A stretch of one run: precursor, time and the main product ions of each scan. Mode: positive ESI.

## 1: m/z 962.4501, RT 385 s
**strong (> 50 %)** 288.122; 382.247; 876.332; 877.332; 878.332; 945.402
**medium (10–50 %)** 181.953; 201.107; 269.194; 340.183; 370.119; 382.220; 511.166; 608.253; 776.280; 900.050; 900.346; 904.349; 941.435; 944.395; 946.412; 960.421

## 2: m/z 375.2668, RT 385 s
**strong (> 50 %)** 140.916; 164.096; 177.113; 195.123; 256.083; 263.939; 276.154; 278.132; 287.133; 296.153; 334.146; 341.241; 343.178; 348.861; 355.190

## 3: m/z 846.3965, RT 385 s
**strong (> 50 %)** 187.114; 284.052; 285.190; 355.259; 415.190; 450.106; 490.201; 529.177; 597.276; 690.280; 691.280; 731.292; 769.402; 776.391; 800.950; 802.343; 828.364; 830.846; 831.339; 832.422; 838.822; 844.414

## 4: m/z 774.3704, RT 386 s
**strong (> 50 %)** 375.250; 462.165; 618.263; 754.366; 756.320; 758.321
**medium (10–50 %)** 225.135; 335.157; 574.230; 659.274; 678.283; 689.265; 718.286; 720.264; 730.302; 731.308; 752.324; 753.347; 755.365; 757.325; 772.367; 772.485

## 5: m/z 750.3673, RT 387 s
**strong (> 50 %)** 665.279
**medium (10–50 %)** 120.083; 242.095; 330.117; 419.177; 420.185; 536.192; 554.210; 555.211; 559.262; 573.254; 639.266; 640.278; 641.262; 642.278; 655.267; 667.280; 703.335; 704.305; 722.319; 747.314; 748.310

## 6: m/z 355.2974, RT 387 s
**strong (> 50 %)** 353.262
**medium (10–50 %)** 109.101; 123.008; 165.097; 172.987; 196.854; 207.169; 220.938; 227.122; 313.289; 316.221; 321.288; 325.088; 353.209

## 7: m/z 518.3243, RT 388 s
**strong (> 50 %)** 274.182; 373.174; 480.030; 480.066; 482.048; 516.026; 516.330
**medium (10–50 %)** 155.938; 165.041; 168.106; 230.935; 287.059; 293.079; 353.860; 358.236; 362.664; 369.312; 416.668; 416.709; 470.728; 483.057; 487.935

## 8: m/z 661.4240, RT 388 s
**strong (> 50 %)** 433.247; 548.307; 549.312
**medium (10–50 %)** 109.857; 116.076; 207.112; 223.187; 281.165; 290.170; 381.175; 382.189; 389.254; 401.656; 414.246; 423.161; 424.181; 452.263; 521.270; 530.301; 549.183; 550.307; 583.086

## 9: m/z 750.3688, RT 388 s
**strong (> 50 %)** 419.177; 640.259; 665.279
**medium (10–50 %)** 177.084; 224.090; 242.092; 257.241; 327.146; 504.249; 512.293; 554.225; 555.202; 564.229; 585.277; 639.263; 667.282; 706.298; 720.298; 721.311; 746.325; 747.315; 748.314

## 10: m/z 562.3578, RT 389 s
**strong (> 50 %)** 317.216; 321.178; 363.188; 364.197
**medium (10–50 %)** 157.018; 172.987; 189.085; 249.122; 250.098; 288.907; 318.229; 335.200; 379.175; 417.835; 428.162; 435.243; 461.682; 502.262; 504.282; 507.497; 517.034; 522.201

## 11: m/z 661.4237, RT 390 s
**strong (> 50 %)** 548.308; 549.307
**medium (10–50 %)** 177.113; 202.079; 250.180; 259.150; 280.178; 290.172; 302.143; 306.197; 320.183; 412.226; 424.186; 425.183; 433.245; 438.165; 453.263; 521.280; 537.268; 538.166; 617.398; 648.676

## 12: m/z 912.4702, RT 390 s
**strong (> 50 %)** 377.168; 521.207; 876.409; 894.410; 895.419
**medium (10–50 %)** 154.124; 225.013; 281.128; 360.159; 361.182; 476.187; 522.213; 575.211; 593.225; 649.314; 657.304; 742.247; 794.328; 812.395; 848.422; 878.420; 910.505

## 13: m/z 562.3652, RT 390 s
**strong (> 50 %)** 249.117; 321.177; 322.170; 363.186; 364.189; 502.274; 504.260
**medium (10–50 %)** 101.116; 147.077; 166.153; 232.138; 335.188; 336.190; 340.184; 345.220; 435.246; 490.289; 510.762; 524.154; 547.212; 552.748; 558.824

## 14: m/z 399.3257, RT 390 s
**strong (> 50 %)** 177.002; 396.262; 397.293
**medium (10–50 %)** 109.099; 119.081; 125.973; 129.013; 145.064; 159.085; 227.062; 229.054; 244.049; 290.058; 320.060; 335.261; 355.671; 356.011; 356.084; 367.169; 372.109; 397.024; 397.252

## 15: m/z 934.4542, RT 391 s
**strong (> 50 %)** 733.318; 765.253; 834.325; 872.416; 916.404; 917.410; 919.404
**medium (10–50 %)** 362.175; 399.308; 535.151; 562.349; 663.189; 674.242; 734.303; 736.246; 737.261; 738.240; 764.237; 767.246; 833.357; 913.909; 932.540

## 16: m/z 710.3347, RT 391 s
**strong (> 50 %)** 339.150; 666.278
**medium (10–50 %)** 136.075; 224.094; 226.948; 246.109; 249.083; 282.143; 342.169; 353.108; 407.187; 410.701; 434.191; 543.058; 554.523; 559.271; 605.280; 648.277; 667.290; 678.267; 681.294; 686.309

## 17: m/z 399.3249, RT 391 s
**strong (> 50 %)** 397.285
**medium (10–50 %)** 113.017; 116.076; 130.076; 142.074; 159.112; 162.974; 168.080; 191.080; 194.994; 196.047; 198.039; 211.034; 218.069; 254.938; 268.069; 299.165; 330.240; 357.020; 375.684; 382.146; 397.245

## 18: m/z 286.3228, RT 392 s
**strong (> 50 %)** 123.123; 139.056; 144.099; 204.101; 214.227; 222.903; 232.759; 257.136; 257.180; 268.140; 284.009; 284.292
**medium (10–50 %)** 60.965; 121.010; 151.060; 154.054; 165.087; 266.858; 284.334

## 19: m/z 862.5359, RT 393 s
**strong (> 50 %)** 759.433
**medium (10–50 %)** 138.088; 145.105; 227.113; 265.238; 276.158; 396.143; 497.708; 621.339; 660.389; 760.437; 761.430; 762.441; 765.349; 777.423; 826.509; 827.494; 844.480; 846.407; 849.412; 859.390; 859.548

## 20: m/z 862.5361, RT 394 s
**strong (> 50 %)** 759.432; 760.439; 761.426; 826.506; 860.446
**medium (10–50 %)** 129.013; 192.138; 276.161; 383.182; 434.285; 474.222; 487.882; 571.847; 593.368; 724.248; 764.314; 777.428; 827.515; 858.408; 858.519; 859.468; 859.534

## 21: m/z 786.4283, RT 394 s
**strong (> 50 %)** 768.384; 770.382
**medium (10–50 %)** 147.080; 178.079; 184.097; 203.146; 208.130; 374.148; 396.151; 509.213; 769.386; 771.386
**weak (≤ 10 %)** 116.066; 164.102; 242.105; 276.158; 292.184; 299.158; 322.163; 324.173; 427.255; 784.365

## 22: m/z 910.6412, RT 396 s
**strong (> 50 %)** 892.502; 906.380; 907.374; 908.385
**medium (10–50 %)** 116.067; 163.990; 242.023; 255.139; 276.171; 287.167; 323.138; 355.288; 447.665; 471.108; 483.072; 583.269; 642.380; 654.274; 666.313; 793.479; 799.160; 908.505

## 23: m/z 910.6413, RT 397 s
**strong (> 50 %)** 906.374; 907.374; 908.381
**medium (10–50 %)** 175.119; 223.091; 262.136; 346.894; 350.153; 444.169; 492.346; 552.052; 563.341; 628.296; 698.424; 703.320; 708.142; 764.356; 888.601; 892.515; 906.483; 907.485; 908.486

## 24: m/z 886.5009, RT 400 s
**strong (> 50 %)** 884.404
**medium (10–50 %)** 116.068; 159.113; 165.087; 208.050; 226.951; 249.161; 257.187; 298.113; 339.148; 395.174; 508.220; 668.318; 695.336; 772.377; 791.443; 833.385; 842.450; 850.490; 864.425; 882.466; 883.583

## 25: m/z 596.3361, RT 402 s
**strong (> 50 %)** 132.079; 232.089
**medium (10–50 %)** 90.979; 131.053; 135.053; 204.070; 214.912; 216.138; 226.081; 260.109; 287.032; 288.968; 294.010; 322.131; 350.231; 362.176; 393.212; 400.815; 437.233; 440.231; 472.756; 575.251

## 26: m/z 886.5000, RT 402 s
**strong (> 50 %)** 116.070; 140.110; 142.105; 226.092; 250.150; 324.185; 395.193; 409.189; 424.116; 511.262; 515.260; 579.225; 597.346; 767.363; 798.323; 860.871; 865.432; 866.411; 868.552; 883.361; 883.467; 884.396

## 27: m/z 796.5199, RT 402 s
**strong (> 50 %)** 776.363; 777.364; 778.356; 792.375; 793.390; 794.374
**medium (10–50 %)** 133.101; 181.119; 198.090; 199.111; 274.141; 322.106; 338.157; 377.187; 404.203; 422.177; 532.751; 651.280; 652.259; 653.271; 714.385; 779.368

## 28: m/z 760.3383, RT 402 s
**strong (> 50 %)** 758.301
**medium (10–50 %)** 137.054; 220.934; 327.213; 368.147; 413.133; 462.163; 464.161; 521.203; 559.218; 560.218; 576.224; 577.224; 580.221; 603.243; 649.246; 651.271; 677.270; 678.293; 741.353; 743.362; 744.368

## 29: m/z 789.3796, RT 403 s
**strong (> 50 %)** 234.108; 651.268; 676.256; 677.263; 678.256; 679.258; 776.362
**medium (10–50 %)** 161.135; 321.135; 347.113; 348.193; 352.055; 423.188; 512.226; 653.269; 752.402; 756.400; 757.430; 768.387; 772.379; 775.364; 787.418

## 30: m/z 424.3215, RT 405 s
**strong (> 50 %)** 232.065; 355.270; 385.176; 386.081; 403.162; 422.016
**medium (10–50 %)** 123.117; 135.120; 163.155; 175.093; 195.126; 241.154; 265.147; 320.144; 354.144; 356.145; 386.685; 391.357; 395.098; 395.161; 404.802; 407.358

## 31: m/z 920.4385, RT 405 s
**strong (> 50 %)** 217.091; 314.243; 316.147; 424.299; 647.212; 676.245; 730.260; 819.349; 820.308; 888.381; 902.377; 903.382; 917.433; 918.417
**medium (10–50 %)** 301.214; 310.233; 320.183; 336.300; 553.104; 789.194; 866.527; 870.351

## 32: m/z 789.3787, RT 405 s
**strong (> 50 %)** 651.268; 676.252; 678.248; 756.408
**medium (10–50 %)** 158.110; 234.115; 253.077; 254.119; 337.144; 339.152; 396.040; 490.224; 632.302; 638.065; 676.317; 677.274; 679.268; 768.403; 770.381; 775.376; 786.416; 786.502

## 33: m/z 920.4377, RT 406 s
**strong (> 50 %)** 114.052; 226.951; 281.131; 305.105; 424.293; 635.197; 789.977; 801.339; 836.420; 858.412; 865.647; 877.375; 889.276; 899.621; 902.394; 916.456; 918.379; 918.431
**medium (10–50 %)** 207.052; 462.110; 749.837; 859.317

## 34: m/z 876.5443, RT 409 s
**strong (> 50 %)** 773.449; 874.480
**medium (10–50 %)** 116.069; 184.103; 280.112; 281.109; 290.246; 312.145; 316.262; 486.313; 512.248; 774.445; 776.440; 826.425; 856.459; 857.461; 858.500; 859.487; 860.444; 860.502; 861.439; 862.447

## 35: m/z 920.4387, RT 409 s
**strong (> 50 %)** 157.915; 300.158; 336.151; 370.250; 413.947; 511.222; 595.193; 789.988; 903.352; 918.385; 918.438
**medium (10–50 %)** 157.088; 239.131; 298.144; 648.059; 703.328; 713.864; 750.362; 790.302; 796.020; 902.391; 917.449

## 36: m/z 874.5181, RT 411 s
**strong (> 50 %)** 290.250; 839.519; 856.459; 857.471; 858.455; 860.444
**medium (10–50 %)** 221.163; 291.248; 312.105; 339.141; 450.335; 469.317; 627.406; 718.406; 773.442; 774.431; 788.463; 789.451; 816.516; 838.525; 871.445; 872.456

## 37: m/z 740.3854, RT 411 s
**strong (> 50 %)** 722.342
**medium (10–50 %)** 116.070; 156.099; 178.087; 185.094; 230.113; 255.145; 281.142; 282.148; 310.184; 311.051; 313.199; 328.195; 338.173; 406.180; 511.285; 629.317; 654.318; 723.347; 724.341; 725.350; 726.358

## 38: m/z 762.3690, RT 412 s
**strong (> 50 %)** 339.152; 340.106; 495.196; 742.354; 760.306
**medium (10–50 %)** 198.096; 253.099; 257.136; 329.105; 460.200; 509.225; 522.210; 624.309; 652.364; 677.330; 678.277; 726.359; 745.387; 748.352; 749.350; 751.806; 759.364

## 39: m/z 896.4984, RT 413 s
**strong (> 50 %)** 149.095; 793.398; 795.387; 860.460; 864.496; 876.442; 876.521; 878.447; 880.433; 893.418
**medium (10–50 %)** 249.149; 310.111; 425.231; 716.727; 752.325; 757.415; 762.310; 860.496; 861.486; 877.444; 894.444; 894.528

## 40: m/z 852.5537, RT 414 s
**strong (> 50 %)** 290.246
**medium (10–50 %)** 110.058; 276.159; 291.251; 299.155; 300.174; 390.297; 468.346; 802.476; 834.508
**weak (≤ 10 %)** 116.069; 184.095; 200.127; 486.309; 487.323; 504.319; 539.350; 622.383; 654.393; 836.521; 837.520; 850.373

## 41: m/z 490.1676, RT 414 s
**strong (> 50 %)** 487.361
**medium (10–50 %)** 111.111; 122.103; 129.045; 155.061; 167.140; 171.063; 203.045; 228.116; 239.131; 240.064; 254.157; 306.202; 345.106; 348.297; 366.160; 383.194; 420.282; 421.276; 456.156; 488.067; 488.363

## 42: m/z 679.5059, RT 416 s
**strong (> 50 %)** 163.104; 195.138; 245.018; 248.039; 276.138; 424.169; 447.720; 484.192; 524.883; 527.230; 532.214; 555.831; 566.794; 567.231; 589.230; 612.668; 630.276; 649.464; 654.697; 669.270; 670.342; 677.301

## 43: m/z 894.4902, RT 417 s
**strong (> 50 %)** 876.445; 877.446; 878.435
**medium (10–50 %)** 116.069; 184.094; 254.126; 270.067; 295.101; 332.184; 363.162; 395.180; 397.150; 529.267; 617.339; 742.269; 780.313; 812.348; 848.385; 850.381; 862.366; 879.444; 892.434

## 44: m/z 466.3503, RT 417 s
**strong (> 50 %)** 119.082; 122.966; 185.124; 191.143; 194.096; 194.116; 198.070; 219.078; 229.112; 231.101; 238.221; 239.088; 263.026; 263.132; 297.948; 332.918; 388.076; 389.661; 399.147; 417.261; 422.056; 427.142

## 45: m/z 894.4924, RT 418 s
**strong (> 50 %)** 876.442
**medium (10–50 %)** 877.441; 878.439; 879.442; 880.446; 891.417; 892.423
**weak (≤ 10 %)** 232.790; 233.136; 367.204; 493.174; 528.253; 581.360; 625.304; 790.431; 808.417; 858.428; 860.431; 874.436; 881.410; 890.413; 891.482

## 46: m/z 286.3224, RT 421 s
**strong (> 50 %)** 284.329
**medium (10–50 %)** 101.058; 143.112; 185.037; 205.194; 220.933; 243.260; 247.147; 257.075; 264.176; 265.165; 284.294
**weak (≤ 10 %)** 116.959; 184.962; 188.096; 189.129; 197.080; 197.133; 200.983; 208.145; 235.033; 268.301

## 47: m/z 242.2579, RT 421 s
**strong (> 50 %)** 102.025; 103.952; 107.965; 162.974; 176.031; 201.183; 205.195; 229.031

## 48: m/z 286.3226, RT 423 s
**strong (> 50 %)** 268.300; 284.335
**medium (10–50 %)** 117.069; 146.116; 210.050; 227.032; 230.938; 244.943; 247.886; 284.136; 284.284

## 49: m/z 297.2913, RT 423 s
**strong (> 50 %)** 92.060; 124.088; 126.127; 170.949; 179.105; 214.918; 240.984; 256.189; 257.246; 283.256; 288.183

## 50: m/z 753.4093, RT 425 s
**strong (> 50 %)** 734.350
**medium (10–50 %)** 116.070; 150.092; 230.092; 299.167; 324.191; 325.199; 330.131; 350.173; 350.215; 351.212; 382.203; 387.190; 396.162; 404.162; 735.345; 736.361; 737.353; 738.391; 751.517
**weak (≤ 10 %)** 404.191; 519.255

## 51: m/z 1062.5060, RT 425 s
**strong (> 50 %)** 994.468; 995.469
**medium (10–50 %)** 775.351; 776.353; 972.418; 996.468; 997.470
**weak (≤ 10 %)** 340.107; 368.116; 523.126; 606.142; 614.053; 675.245; 777.356; 777.440; 870.351; 871.352; 973.442; 974.428; 994.743; 1016.440; 1045.491

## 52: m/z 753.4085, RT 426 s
**strong (> 50 %)** 734.351; 735.353; 736.345
**medium (10–50 %)** 116.070; 134.098; 190.084; 237.121; 322.172; 330.119; 350.170; 350.206; 368.179; 386.182; 404.167; 404.194; 439.258; 628.281; 638.350; 666.370; 737.337; 737.379; 738.355

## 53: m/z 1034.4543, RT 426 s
**strong (> 50 %)** 815.293; 817.294
**medium (10–50 %)** 713.228; 715.197; 715.228; 717.194; 797.288; 799.282; 816.301; 818.297; 1016.398; 1031.455
**weak (≤ 10 %)** 411.282; 469.718; 613.137; 638.290; 677.233; 683.353; 684.191; 798.282; 820.261; 980.326

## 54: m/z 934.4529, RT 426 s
**strong (> 50 %)** 191.182; 226.951; 232.171; 277.178; 396.170; 480.681; 659.267; 660.284; 700.172; 733.307; 835.345; 838.305; 872.422; 873.408; 890.505; 892.410; 904.417; 916.400; 917.414; 920.488; 922.403; 932.393

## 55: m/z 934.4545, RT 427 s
**strong (> 50 %)** 733.309; 833.355; 872.399; 916.414; 932.420
**medium (10–50 %)** 84.072; 223.091; 292.146; 385.293; 553.235; 631.776; 659.270; 804.272; 834.357; 836.302; 854.488; 873.400; 902.391; 917.395; 920.400; 922.377; 922.416

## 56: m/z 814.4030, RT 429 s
**strong (> 50 %)** 568.259; 778.392
**medium (10–50 %)** 230.092; 245.123; 252.156; 296.137; 321.141; 452.221; 567.212; 569.257; 585.264; 632.357; 653.272; 746.338; 779.397; 796.364; 799.921; 800.379; 801.389; 802.349; 811.372; 812.355

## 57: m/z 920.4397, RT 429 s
**strong (> 50 %)** 918.379
**medium (10–50 %)** 74.936; 167.106; 177.081; 210.096; 213.119; 229.109; 314.112; 321.935; 458.302; 498.708; 504.605; 519.190; 554.233; 692.328; 774.370; 857.397; 876.368; 888.385; 902.368; 908.461; 916.502

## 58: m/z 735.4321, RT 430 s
**strong (> 50 %)** 699.419
**medium (10–50 %)** 149.095; 178.078; 201.087; 252.108; 259.131; 282.010; 292.194; 298.178; 366.072; 433.168; 570.158; 631.290; 649.127; 663.444; 664.454; 674.801; 679.317; 700.424; 701.417; 716.275; 730.345

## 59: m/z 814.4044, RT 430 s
**strong (> 50 %)** 256.138; 284.146; 307.138; 308.139; 339.154; 379.164; 424.205; 451.189; 471.213; 495.194; 618.266; 651.263; 652.272; 654.266; 778.371; 779.391; 800.392; 811.362
**medium (10–50 %)** 190.124; 526.247; 648.335; 658.308

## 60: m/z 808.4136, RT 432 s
**strong (> 50 %)** 762.334; 806.364
**medium (10–50 %)** 235.091; 254.113; 308.157; 338.111; 339.162; 392.181; 451.213; 472.137; 606.247; 621.259; 651.270; 652.278; 726.373; 760.355; 763.344; 764.334; 788.370; 790.393; 791.403; 792.384

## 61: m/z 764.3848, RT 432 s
**strong (> 50 %)** 276.151; 299.134; 310.125; 321.133; 339.162; 374.199; 432.203; 436.234; 518.249; 529.265; 533.254; 587.313; 608.281; 651.262; 690.782; 720.322; 743.352; 746.342; 748.341; 762.340
**medium (10–50 %)** 653.256; 710.283

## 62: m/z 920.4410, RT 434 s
**strong (> 50 %)** 128.066; 154.119; 163.109; 181.119; 247.099; 300.923; 335.119; 356.287; 435.275; 512.905; 590.777; 628.294; 663.295; 701.322; 745.397; 763.150; 820.314; 829.906; 858.374; 877.552; 902.391; 918.575

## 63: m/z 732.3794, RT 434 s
**strong (> 50 %)** 170.079; 714.335; 716.334
**medium (10–50 %)** 157.099; 171.078; 265.116; 271.137; 275.116; 276.156; 310.084; 330.171; 339.175; 346.149; 362.160; 366.143; 367.145; 682.315; 705.332; 715.343; 717.331; 728.375; 729.695

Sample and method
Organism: Cyanobacteria
Acquired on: maXis
Preparation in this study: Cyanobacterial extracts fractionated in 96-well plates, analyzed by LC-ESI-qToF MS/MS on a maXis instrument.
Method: LC-ESI-qToF MS/MS, maXis
Data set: Cyanobacteria
